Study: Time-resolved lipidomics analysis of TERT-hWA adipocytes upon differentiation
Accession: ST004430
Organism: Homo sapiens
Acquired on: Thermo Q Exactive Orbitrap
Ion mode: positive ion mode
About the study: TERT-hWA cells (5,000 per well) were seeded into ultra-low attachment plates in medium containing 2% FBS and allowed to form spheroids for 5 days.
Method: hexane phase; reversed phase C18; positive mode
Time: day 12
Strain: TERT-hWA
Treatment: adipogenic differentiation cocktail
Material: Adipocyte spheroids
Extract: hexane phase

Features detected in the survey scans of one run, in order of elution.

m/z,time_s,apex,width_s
311.257,631,3.9e5,11
547.472,631,3.2e5,13
328.082,631,6.5e4,319
408.919,631,4.7e4,281
285.242,634,7.4e4,24
572.488,634,6.1e4,19
1075.712,637,2.4e5,22
580.494,637,2.0e5,19
796.563,637,1.8e5,19
721.508,637,1.6e5,19
777.569,637,1.1e5,16
974.809,637,8.1e4,21
284.267,637,7.3e4,255
1070.756,637,6.9e4,13
670.410,637,5.8e4,13
1077.718,637,5.6e4,24
541.450,637,5.6e4,45
299.258,637,4.4e4,183
745.491,639,3.2e5,16
821.410,639,2.7e5,13
743.392,639,2.7e5,13
607.392,639,2.6e5,13
784.525,639,2.4e5,13
709.566,639,1.5e5,16
558.500,639,1.4e5,21
707.493,639,1.2e5,13
796.527,639,1.1e5,16
811.382,639,1.1e5,13
889.395,639,1.1e5,13
521.456,639,9.4e4,19
706.494,639,9.3e4,13
963.587,639,9.0e4,19
551.310,639,8.9e4,13
780.634,639,7.9e4,21
763.554,639,7.4e4,62
443.334,639,7.1e4,32
545.458,639,6.3e4,43
368.872,639,5.5e4,172
393.288,639,5.3e4,67
522.461,639,5.3e4,16
